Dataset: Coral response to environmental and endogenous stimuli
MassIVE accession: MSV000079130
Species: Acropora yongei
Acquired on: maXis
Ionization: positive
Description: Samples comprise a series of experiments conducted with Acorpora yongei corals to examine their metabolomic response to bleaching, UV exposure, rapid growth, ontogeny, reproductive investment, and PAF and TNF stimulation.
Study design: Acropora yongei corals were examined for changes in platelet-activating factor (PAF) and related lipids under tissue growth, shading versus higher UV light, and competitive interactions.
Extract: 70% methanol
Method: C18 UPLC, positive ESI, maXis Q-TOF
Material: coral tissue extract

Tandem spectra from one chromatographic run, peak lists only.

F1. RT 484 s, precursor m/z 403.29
m/z,интенсивность
121.08,0.17
123.08,0.18
129.07,0.15
161.14,0.17
179.15,0.18
187.04,0.17
192.07,0.19
227.17,0.17
243.14,0.17
249.23,0.17
272.00,0.15
273.15,0.26
275.15,0.15
295.23,0.16
304.19,0.15
314.06,0.17
353.39,0.21
363.29,0.67
364.30,0.27
385.27,1.00
386.27,0.78
403.28,0.41

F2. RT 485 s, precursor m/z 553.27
m/z,интенсивность
121.03,0.11
194.94,0.08
207.14,0.17
216.92,0.10
222.18,0.12
262.93,0.10
280.90,0.14
287.14,0.16
341.18,0.09
347.91,0.14
350.88,0.11
370.85,0.12
378.82,0.08
400.87,0.12
418.86,0.11
419.19,0.12
425.09,0.12
443.29,0.08
480.83,0.11
550.64,0.09
553.26,1.00
553.34,0.09

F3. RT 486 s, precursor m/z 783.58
m/z,интенсивность
226.96,0.12
273.16,0.16
361.90,0.16
377.24,0.11
377.92,0.12
385.28,0.20
388.30,0.14
403.28,1.00
403.33,0.14
404.27,0.32
405.27,0.11
443.01,0.15
493.85,0.15
512.88,0.13
553.24,0.13
556.82,0.10
605.71,0.15
607.82,0.10
622.80,0.15
690.70,0.13
696.07,0.14
781.48,0.10

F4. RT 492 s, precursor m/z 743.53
m/z,интенсивность
149.14,0.10
184.08,0.12
221.17,0.13
226.96,0.10
262.92,0.08
336.93,0.11
356.91,0.09
369.30,0.15
381.30,0.09
383.26,1.00
383.33,0.08
384.25,0.50
384.79,0.11
421.25,0.09
449.85,0.08
555.81,0.10
659.28,0.18
659.75,0.09
675.26,0.10
677.28,0.10
698.84,0.09
741.35,0.08

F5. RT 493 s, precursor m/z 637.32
m/z,интенсивность
62.21,0.05
158.96,0.06
226.95,0.06
239.05,0.08
283.12,0.06
337.02,0.07
375.08,0.07
383.28,0.06
393.09,0.18
411.09,0.06
423.23,0.05
469.11,0.09
483.13,0.06
494.83,0.07
525.19,0.22
563.78,0.05
581.24,1.00
581.38,0.06
582.25,0.15
583.24,0.08
584.82,0.06
637.31,0.28

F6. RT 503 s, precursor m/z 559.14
m/z,интенсивность
90.97,0.22
216.92,0.16
226.96,0.16
232.90,0.14
240.91,0.14
258.15,0.16
275.13,0.23
280.92,0.18
281.04,0.17
296.29,0.14
313.16,0.18
348.91,0.21
372.84,0.19
374.85,0.20
396.99,0.14
420.87,0.18
424.84,0.19
442.90,0.15
473.78,0.18
557.12,0.15
557.31,0.18
559.13,1.00

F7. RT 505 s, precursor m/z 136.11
m/z,интенсивность
94.07,0.12
106.06,0.30
107.06,0.13
120.08,0.62
120.12,0.18
121.09,1.00
122.09,0.12
124.08,0.17
134.10,0.12
136.11,0.27

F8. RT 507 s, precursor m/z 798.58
m/z,интенсивность
104.11,0.04
184.07,1.00
185.08,0.16
283.12,0.05
304.91,0.04
346.08,0.04
388.89,0.05
457.23,0.04
483.37,0.05
522.89,0.05
525.17,0.04
528.84,0.04
550.83,0.05
618.72,0.04
637.47,0.04
689.79,0.06
780.56,0.10
781.57,0.08
796.53,0.04
798.33,0.06
798.58,0.23
798.78,0.04

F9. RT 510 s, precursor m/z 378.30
m/z,интенсивность
103.02,0.57
107.97,0.48
112.03,0.58
158.96,0.58
162.01,0.38
218.94,0.34
223.05,1.00
240.91,0.35
245.15,0.49
266.18,0.41
267.27,0.32
291.19,0.29
309.13,0.38
321.21,0.31
330.93,0.28
359.26,0.31
362.86,0.41
376.26,0.37
376.34,0.31
378.21,0.37
378.29,0.50
378.32,0.30

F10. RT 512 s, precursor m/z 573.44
m/z,интенсивность
121.06,0.20
158.96,0.12
213.07,0.14
219.06,0.14
288.92,0.14
299.12,0.14
304.91,0.14
308.90,0.16
316.27,0.15
324.89,0.19
371.17,0.11
390.84,0.11
402.29,0.15
421.79,0.11
428.85,0.15
431.98,0.16
435.25,0.16
458.83,0.11
520.84,0.15
527.19,0.10
532.74,0.14
573.44,1.00

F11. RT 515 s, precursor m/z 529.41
m/z,интенсивность
123.12,0.12
210.90,0.16
226.91,0.12
226.96,0.09
262.91,0.13
300.92,0.10
303.23,0.14
341.18,0.15
342.91,0.09
395.26,0.12
396.25,0.10
441.31,0.11
458.26,0.08
482.39,0.11
517.90,0.16
526.42,0.06
527.30,0.08
527.37,0.08
529.40,1.00
529.48,0.09

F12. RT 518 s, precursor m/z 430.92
m/z,интенсивность
90.98,0.12
139.92,0.23
158.96,1.00
173.57,0.11
178.11,0.12
226.96,0.75
247.09,0.20
259.17,0.11
276.94,0.13
295.13,0.16
300.90,0.19
317.91,0.13
389.22,0.14
389.28,0.14
413.31,0.65
413.90,0.11
414.31,0.21
415.26,0.11
428.72,0.15
429.32,0.13
431.26,0.19
431.32,0.46

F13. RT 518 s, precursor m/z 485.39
m/z,интенсивность
157.08,0.11
186.92,0.08
194.94,0.10
206.10,0.14
254.29,0.16
262.93,0.08
282.09,0.08
286.81,0.08
293.18,0.14
300.89,0.11
322.90,0.09
329.23,0.08
344.89,0.10
371.86,0.13
384.71,0.14
395.26,0.15
449.26,0.11
456.86,0.11
485.27,0.16
485.38,1.00
485.43,0.12
485.67,0.10

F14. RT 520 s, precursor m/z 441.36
m/z,интенсивность
128.96,0.12
195.10,0.09
222.90,0.08
245.31,0.06
249.11,0.14
263.16,0.09
306.86,0.10
311.30,0.06
315.15,0.07
323.81,0.15
340.85,0.07
341.23,0.07
341.43,0.04
359.23,0.09
362.16,0.08
385.23,0.09
413.20,0.11
416.19,0.04
439.20,0.09
441.35,1.00
441.42,0.19
441.59,0.06

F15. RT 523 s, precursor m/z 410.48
m/z,интенсивность
156.99,0.18
158.19,0.19
186.22,0.11
214.26,0.16
217.08,0.09
256.26,0.12
351.21,0.09
371.15,0.11
406.30,0.08
408.26,0.15
410.37,0.14
410.47,1.00
410.62,0.05

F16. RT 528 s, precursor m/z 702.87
m/z,интенсивность
105.93,0.12
135.01,0.11
158.97,0.13
200.96,0.14
226.95,1.00
227.96,0.17
294.94,0.20
348.18,0.11
360.88,0.12
362.93,0.38
363.85,0.13
414.34,0.12
425.92,0.16
434.16,0.12
498.90,0.11
521.73,0.11
533.78,0.12
549.37,0.13
556.88,0.12
561.78,0.20
576.38,0.13
592.77,0.12

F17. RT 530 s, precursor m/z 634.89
m/z,интенсивность
90.98,0.17
158.97,0.34
160.05,0.11
226.95,1.00
277.18,0.14
294.95,0.29
298.91,0.10
304.91,0.07
306.95,0.10
315.17,0.08
353.26,0.11
355.23,0.10
362.93,0.09
366.90,0.09
418.88,0.13
420.90,0.08
431.17,0.08
523.79,0.08
532.82,0.08
570.32,0.10
598.38,0.09
598.90,0.09

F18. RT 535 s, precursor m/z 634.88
m/z,интенсивность
158.96,0.29
221.97,0.13
226.95,1.00
227.95,0.17
254.43,0.13
262.92,0.16
277.15,0.17
294.89,0.18
308.24,0.12
333.21,0.13
334.94,0.14
353.27,0.14
363.21,0.18
373.98,0.13
381.31,0.13
384.78,0.15
431.07,0.19
499.17,0.13
517.26,0.14
535.87,0.21
594.77,0.15
635.12,0.14

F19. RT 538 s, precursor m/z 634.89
m/z,интенсивность
158.96,0.28
200.95,0.16
226.95,1.00
233.15,0.19
264.92,0.17
265.98,0.21
267.27,0.15
275.13,0.21
294.94,0.21
327.22,0.19
329.24,0.77
330.23,0.17
330.25,0.17
336.22,0.16
349.91,0.15
366.89,0.17
386.33,0.17
390.84,0.19
490.87,0.16
601.42,0.18
632.35,0.22
634.93,0.24

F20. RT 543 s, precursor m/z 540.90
m/z,интенсивность
53.55,0.13
129.99,0.17
132.99,0.14
133.98,0.14
134.09,0.17
135.00,0.21
171.06,0.14
184.08,0.17
199.00,0.24
200.95,1.00
201.95,0.16
257.10,0.24
267.87,0.14
268.94,0.11
289.13,0.14
294.87,0.12
318.89,0.12
356.16,0.24
401.01,0.18
423.29,0.15
510.36,0.18
539.27,0.11

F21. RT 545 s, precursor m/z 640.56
m/z,интенсивность
110.04,0.09
158.96,0.07
174.93,0.09
177.17,0.14
195.18,0.08
243.95,0.07
245.24,0.09
249.26,0.07
253.14,0.08
267.27,0.07
268.31,0.08
283.12,0.07
297.21,0.24
298.21,0.07
337.93,0.08
500.48,0.09
501.50,0.07
518.48,0.12
637.97,0.08
638.53,0.07
640.42,0.08
640.55,1.00

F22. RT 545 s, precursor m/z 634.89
m/z,интенсивность
158.97,0.11
208.89,0.09
226.95,1.00
235.13,0.13
239.13,0.10
274.92,0.13
275.20,0.12
294.94,0.15
300.91,0.12
360.85,0.12
361.19,0.12
362.93,0.13
389.34,0.10
391.24,0.16
435.32,0.12
448.27,0.21
538.45,0.14
569.30,0.12
570.66,0.10
633.15,0.25
633.31,0.11
635.16,0.15

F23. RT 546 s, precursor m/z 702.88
m/z,интенсивность
158.96,0.19
175.03,0.12
200.95,0.10
226.95,1.00
242.94,0.15
262.92,0.10
268.28,0.13
270.98,0.12
292.93,0.12
294.94,0.25
361.95,0.11
362.93,0.31
369.20,0.12
413.30,0.15
428.89,0.11
430.91,0.17
434.89,0.10
440.24,0.12
504.87,0.11
520.76,0.10
557.37,0.11
646.47,0.10

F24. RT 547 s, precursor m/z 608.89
m/z,интенсивность
129.98,0.12
135.00,0.10
140.05,0.14
150.13,0.09
200.95,1.00
226.95,0.19
237.10,0.09
249.15,0.12
253.14,0.11
270.97,0.12
301.14,0.10
339.00,0.12
398.87,0.10
403.12,0.09
404.32,0.09
429.22,0.09
535.35,0.10
574.33,0.08
605.37,0.08
605.79,0.09
606.29,0.09
608.60,0.11

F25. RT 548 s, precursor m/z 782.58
m/z,интенсивность
158.96,0.07
184.07,1.00
185.08,0.13
186.09,0.08
186.30,0.06
287.10,0.06
288.92,0.07
336.92,0.06
373.25,0.06
378.78,0.07
378.92,0.06
404.90,0.07
420.71,0.06
423.96,0.07
443.92,0.06
465.35,0.08
536.77,0.06
729.48,0.06
764.55,0.16
766.56,0.08
779.56,0.06
782.58,0.06

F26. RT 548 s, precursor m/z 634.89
m/z,интенсивность
90.97,0.15
135.00,0.18
158.96,0.86
159.96,0.11
179.07,0.14
226.38,0.13
226.95,1.00
227.95,0.13
255.95,0.12
277.18,0.15
284.92,0.16
294.96,0.15
301.15,0.18
334.91,0.21
362.93,0.10
363.93,0.15
366.92,0.16
387.09,0.13
497.38,0.13
547.35,0.14
632.50,0.12
633.16,0.12

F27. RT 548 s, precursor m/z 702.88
m/z,интенсивность
87.84,0.19
145.96,0.16
158.97,0.16
178.09,0.18
200.95,0.17
216.92,0.17
226.95,1.00
347.31,0.15
349.27,0.20
362.34,0.16
362.92,0.27
363.22,0.14
365.15,0.21
381.30,0.16
397.22,0.15
430.92,0.28
436.95,0.14
476.90,0.14
499.16,0.13
607.78,0.19
636.78,0.15
641.48,0.18

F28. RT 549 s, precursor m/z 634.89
m/z,интенсивность
158.97,0.19
226.90,0.07
226.95,1.00
227.96,0.10
228.95,0.09
232.91,0.15
272.06,0.07
294.94,0.10
297.13,0.13
298.92,0.11
301.14,0.08
304.91,0.13
336.92,0.07
340.91,0.07
363.19,0.08
363.93,0.07
365.15,0.09
375.26,0.08
392.84,0.14
437.28,0.07
504.81,0.08
633.31,0.08

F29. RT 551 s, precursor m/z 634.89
m/z,интенсивность
135.06,0.10
158.97,0.31
226.95,1.00
226.99,0.12
249.17,0.11
278.89,0.12
295.11,0.12
296.11,0.11
298.31,0.10
301.22,0.13
304.24,0.10
324.90,0.14
344.86,0.16
360.31,0.14
362.81,0.13
418.83,0.17
461.62,0.19
495.45,0.10
565.35,0.11
572.43,0.11
632.41,0.12
634.54,0.10

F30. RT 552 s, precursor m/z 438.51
m/z,интенсивность
158.97,0.12
200.05,0.11
240.92,0.10
270.31,0.12
371.17,0.10
375.00,0.04
393.27,0.11
401.23,0.10
438.25,0.07
438.50,1.00
438.66,0.05
438.75,0.06

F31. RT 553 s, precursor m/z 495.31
m/z,интенсивность
137.06,0.05
158.96,0.26
158.98,0.04
200.92,0.06
204.92,0.05
226.95,0.13
249.16,0.08
266.15,0.04
266.88,0.06
316.89,0.06
317.20,0.06
319.27,0.10
333.89,0.04
418.12,0.07
446.80,0.08
452.81,0.05
459.36,0.04
487.27,0.05
490.20,0.04
493.29,0.07
495.30,1.00
495.42,0.05

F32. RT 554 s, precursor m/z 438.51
m/z,интенсивность
135.08,0.12
137.00,0.03
186.23,0.06
240.19,0.10
240.92,0.15
259.06,0.06
287.16,0.07
292.47,0.08
295.34,0.09
297.87,0.04
314.15,0.09
371.17,0.07
372.17,0.07
383.31,0.10
397.96,0.09
435.82,0.05
436.27,0.05
438.23,0.07
438.50,1.00
438.60,0.03

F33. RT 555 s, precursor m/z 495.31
m/z,интенсивность
90.98,0.09
135.00,0.09
151.04,0.11
158.96,0.20
162.94,0.10
173.07,0.11
178.93,0.13
220.94,0.13
223.12,0.05
226.96,0.08
236.73,0.12
237.23,0.06
242.91,0.10
322.87,0.08
381.30,0.10
382.22,0.10
385.22,0.06
479.77,0.06
493.29,0.06
493.48,0.06
495.30,1.00
495.57,0.06

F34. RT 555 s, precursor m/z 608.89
m/z,интенсивность
158.97,0.14
193.08,0.13
197.97,0.19
200.95,1.00
201.96,0.29
202.95,0.16
221.12,0.17
226.96,0.27
235.91,0.15
251.13,0.14
252.99,0.18
270.97,0.14
336.93,0.61
337.93,0.16
353.26,0.13
359.23,0.14
419.28,0.14
502.81,0.18
521.84,0.15
551.33,0.16
602.81,0.14
606.40,0.20

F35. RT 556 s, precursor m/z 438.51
m/z,интенсивность
135.10,0.09
146.91,0.08
200.96,0.09
219.10,0.10
240.09,0.07
240.88,0.05
242.28,0.13
243.28,0.11
284.29,0.08
293.21,0.12
322.87,0.14
357.15,0.10
371.16,0.09
373.17,0.10
420.14,0.08
435.77,0.06
438.24,0.23
438.32,0.14
438.38,0.12
438.42,0.11
438.50,1.00
438.57,0.07

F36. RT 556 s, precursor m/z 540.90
m/z,интенсивность
51.41,0.09
123.04,0.14
158.97,0.20
194.12,0.13
195.11,0.10
200.95,1.00
201.21,0.11
202.95,0.11
203.47,0.08
226.95,0.07
235.09,0.09
265.96,0.14
269.10,0.05
270.98,0.14
294.10,0.09
310.92,0.11
341.16,0.11
343.85,0.09
353.10,0.14
423.17,0.13
457.33,0.08
538.60,0.07

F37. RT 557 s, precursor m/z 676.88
m/z,интенсивность
158.97,0.15
185.36,0.12
197.08,0.16
200.95,1.00
201.95,0.16
206.05,0.13
216.92,0.15
225.05,0.16
226.95,0.27
243.93,0.16
266.96,0.12
268.96,0.17
283.12,0.17
293.17,0.12
316.16,0.13
336.93,0.41
339.27,0.12
354.31,0.16
392.83,0.12
402.90,0.13
544.85,0.13
615.47,0.12

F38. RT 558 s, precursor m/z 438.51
m/z,интенсивность
121.06,0.12
158.97,0.09
186.23,0.12
186.90,0.11
200.95,0.11
215.26,0.14
263.88,0.16
268.30,0.12
280.91,0.15
294.88,0.11
301.89,0.07
303.09,0.09
389.16,0.12
393.18,0.09
438.24,0.11
438.51,1.00

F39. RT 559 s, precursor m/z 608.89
m/z,интенсивность
135.00,0.07
180.07,0.10
184.07,0.08
192.92,0.08
200.95,1.00
226.95,0.12
265.97,0.10
270.97,0.10
290.14,0.07
310.94,0.08
327.34,0.08
328.35,0.07
336.93,0.08
357.10,0.06
366.89,0.06
391.85,0.07
444.83,0.08
451.82,0.08
516.84,0.06
574.80,0.07
605.40,0.10
609.08,0.09

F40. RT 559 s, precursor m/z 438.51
m/z,интенсивность
128.95,0.18
158.96,0.12
164.08,0.13
188.83,0.09
193.09,0.09
222.91,0.08
227.14,0.17
235.13,0.09
291.15,0.09
365.83,0.11
371.15,0.18
382.83,0.11
395.44,0.11
402.84,0.16
407.21,0.10
436.75,0.10
438.50,1.00
438.58,0.13
438.79,0.05

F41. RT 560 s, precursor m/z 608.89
m/z,интенсивность
124.04,0.10
135.00,0.26
158.97,0.11
159.97,0.10
197.08,0.10
200.95,1.00
201.95,0.27
202.95,0.10
226.95,0.16
242.94,0.13
251.12,0.10
265.95,0.08
268.96,0.10
270.99,0.08
328.91,0.08
336.93,0.23
338.17,0.09
438.51,0.08
450.33,0.09
451.88,0.07
519.33,0.07
558.83,0.10

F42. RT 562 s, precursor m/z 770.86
m/z,интенсивность
158.97,0.23
184.07,0.29
200.96,0.12
226.95,1.00
227.96,0.17
294.94,0.19
336.93,0.11
362.92,0.26
366.13,0.10
378.91,0.13
405.30,0.10
408.88,0.12
413.27,0.27
430.91,0.20
434.91,0.11
468.22,0.14
501.30,0.11
547.16,0.12
566.87,0.11
611.26,0.11
614.27,0.10
752.75,0.12

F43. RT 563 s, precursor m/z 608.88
m/z,интенсивность
135.00,0.11
158.96,0.13
174.95,0.17
197.08,0.12
200.95,1.00
212.08,0.12
226.95,0.13
249.17,0.15
268.27,0.14
268.94,0.10
336.92,0.26
349.21,0.12
378.95,0.11
388.84,0.10
404.81,0.12
473.34,0.11
491.25,0.11
530.81,0.12
576.89,0.11
605.42,0.11
606.88,0.12
608.50,0.10

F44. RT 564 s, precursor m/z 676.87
m/z,интенсивность
132.99,0.19
158.97,0.20
200.95,0.96
226.95,0.45
227.96,0.20
265.97,0.17
268.94,0.18
270.98,0.29
283.28,0.21
299.16,0.16
302.17,0.17
313.17,0.17
319.19,0.17
321.14,0.20
336.93,1.00
404.92,0.49
406.96,0.16
492.13,0.17
535.47,0.18
617.47,0.16
618.47,0.18
642.92,0.23

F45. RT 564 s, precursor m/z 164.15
m/z,интенсивность
105.05,0.06
120.10,0.13
121.09,0.13
132.08,0.11
133.07,0.12
134.10,0.51
134.23,0.06
135.10,1.00
137.12,0.07
147.11,0.09
148.11,0.13
149.12,0.26
164.14,0.23

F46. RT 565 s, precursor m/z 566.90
m/z,интенсивность
90.98,0.08
158.96,0.29
173.08,0.10
226.95,1.00
227.95,0.07
293.17,0.06
294.95,0.07
321.13,0.07
335.84,0.10
340.88,0.07
361.15,0.09
361.20,0.07
383.30,0.07
390.85,0.08
421.20,0.06
435.22,0.09
458.85,0.07
482.80,0.06
547.86,0.07
563.57,0.12
564.57,0.07
567.27,0.09

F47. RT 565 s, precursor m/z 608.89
m/z,интенсивность
123.04,0.10
158.97,0.21
200.95,1.00
201.96,0.12
226.95,0.19
268.13,0.12
268.94,0.10
272.10,0.10
282.28,0.13
298.91,0.09
334.85,0.11
336.93,0.34
338.96,0.10
355.37,0.11
364.17,0.10
385.27,0.10
424.86,0.11
473.27,0.10
507.80,0.11
605.39,0.13
606.32,0.10
608.50,0.14

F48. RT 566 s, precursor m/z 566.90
m/z,интенсивность
46.24,0.11
90.98,0.14
137.94,0.18
158.96,0.88
159.97,0.12
167.14,0.14
207.15,0.15
220.94,0.14
221.11,0.13
226.95,1.00
227.96,0.18
237.11,0.19
294.93,0.14
328.20,0.10
340.90,0.11
362.30,0.11
408.90,0.15
449.31,0.12
516.87,0.15
564.73,0.13
565.36,0.11
567.28,0.10

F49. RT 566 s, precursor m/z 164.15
m/z,интенсивность
47.66,0.10
98.96,0.08
106.07,0.13
107.07,0.13
108.08,0.11
117.07,0.12
118.07,0.13
119.06,0.10
120.08,0.33
121.09,0.10
122.10,0.14
132.07,0.16
133.09,0.13
134.10,0.45
135.10,1.00
136.11,0.22
138.09,0.10
147.09,0.10
148.11,0.16
149.12,0.31
162.13,0.13
164.14,0.13

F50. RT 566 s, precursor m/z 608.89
m/z,интенсивность
130.00,0.23
200.95,1.00
226.95,0.34
271.00,0.20
278.17,0.21
282.28,0.30
310.91,0.22
326.17,0.17
327.34,0.23
336.93,0.18
362.92,0.20
391.26,0.18
404.93,0.15
411.32,0.19
425.12,0.15
434.60,0.26
437.29,0.16
473.39,0.14
498.06,0.15
560.11,0.15
567.46,0.14
605.49,0.19

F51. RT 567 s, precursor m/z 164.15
m/z,интенсивность
106.07,0.11
106.91,0.07
118.97,0.10
119.07,0.13
120.08,0.16
121.09,0.10
131.93,0.11
132.08,0.08
133.09,0.10
134.10,0.46
135.10,1.00
135.27,0.03
136.11,0.28
146.10,0.11
148.11,0.10
149.08,0.10
149.12,0.10
150.13,0.09
151.11,0.10
162.13,0.09
164.14,0.36

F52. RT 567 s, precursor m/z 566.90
m/z,интенсивность
90.98,0.11
109.08,0.07
135.01,0.08
137.06,0.07
158.96,0.29
174.94,0.11
226.95,1.00
227.96,0.08
252.95,0.07
268.27,0.06
282.28,0.09
299.12,0.09
300.88,0.07
313.15,0.07
390.85,0.06
419.20,0.08
433.27,0.10
459.24,0.08
539.82,0.07
564.42,0.06
566.57,0.09
566.62,0.08

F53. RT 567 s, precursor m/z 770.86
m/z,интенсивность
135.01,0.20
162.02,0.23
184.07,0.18
226.95,1.00
291.12,0.18
294.94,0.20
295.93,0.17
327.91,0.25
341.17,0.18
362.93,0.55
364.95,0.18
378.92,0.21
395.15,0.15
430.92,0.73
431.93,0.16
496.34,0.20
530.90,0.16
566.88,0.15
572.82,0.15
609.87,0.16
624.92,0.15
706.86,0.18

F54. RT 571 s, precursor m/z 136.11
m/z,интенсивность
93.07,0.07
94.07,0.06
95.07,0.05
95.09,0.05
105.06,0.07
106.07,0.26
107.08,0.07
117.06,0.04
118.06,0.07
119.07,0.07
120.08,0.40
120.16,0.02
120.28,0.05
120.97,0.06
121.09,1.00
121.26,0.05
122.09,0.06
122.74,0.03
123.05,0.04
124.05,0.04
134.10,0.20
136.11,0.52

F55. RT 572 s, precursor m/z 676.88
m/z,интенсивность
200.95,1.00
201.95,0.16
226.95,0.49
261.18,0.13
265.97,0.17
268.93,0.15
270.98,0.13
310.93,0.15
319.19,0.14
336.92,0.25
337.92,0.12
337.96,0.18
383.26,0.15
393.30,0.14
404.91,0.17
432.87,0.17
437.19,0.13
447.90,0.16
617.37,0.17
617.48,0.13
652.86,0.13
673.40,0.21

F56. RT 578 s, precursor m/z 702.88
m/z,интенсивность
158.96,0.24
200.95,0.09
226.95,1.00
227.96,0.21
244.15,0.16
294.94,0.23
306.93,0.08
325.06,0.12
340.91,0.09
352.90,0.08
362.93,0.53
363.93,0.09
366.44,0.10
381.29,0.11
394.87,0.11
409.31,0.09
430.92,0.24
476.87,0.10
492.80,0.08
520.83,0.13
560.38,0.10
592.80,0.08

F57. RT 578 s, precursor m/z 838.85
m/z,интенсивность
185.08,0.22
200.95,0.19
226.95,0.98
227.96,0.30
333.15,0.19
362.93,1.00
363.93,0.18
381.31,0.20
429.81,0.20
430.91,0.82
431.91,0.17
435.11,0.16
450.94,0.17
469.25,0.20
498.91,0.47
546.87,0.16
566.89,0.17
567.88,0.18
701.75,0.18
714.79,0.17
715.73,0.16
838.46,0.18

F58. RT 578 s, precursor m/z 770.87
m/z,интенсивность
158.96,0.11
186.07,0.12
226.95,1.00
227.96,0.13
265.96,0.13
294.94,0.18
295.93,0.11
352.91,0.12
353.10,0.13
362.93,0.86
363.92,0.11
364.94,0.14
378.91,0.12
398.90,0.12
413.27,0.30
430.92,0.17
431.93,0.11
439.26,0.12
442.31,0.15
461.18,0.11
500.82,0.12
771.01,0.11

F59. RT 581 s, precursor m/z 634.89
m/z,интенсивность
109.07,0.07
158.96,0.36
159.97,0.06
200.95,0.11
216.92,0.05
226.95,1.00
227.70,0.06
228.95,0.06
239.08,0.06
255.12,0.06
278.19,0.06
293.91,0.08
294.94,0.07
296.90,0.07
359.89,0.07
362.92,0.07
446.91,0.06
447.89,0.05
450.82,0.07
545.37,0.07
615.47,0.05
615.80,0.06

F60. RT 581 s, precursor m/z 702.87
m/z,интенсивность
140.96,0.07
158.97,0.06
171.10,0.06
179.10,0.06
226.95,1.00
227.95,0.11
294.94,0.11
307.96,0.08
337.24,0.08
362.93,0.14
366.88,0.09
413.26,0.08
420.89,0.06
429.88,0.08
430.91,0.13
432.85,0.06
441.29,0.07
498.89,0.07
516.37,0.07
522.82,0.07
563.29,0.08
633.48,0.07
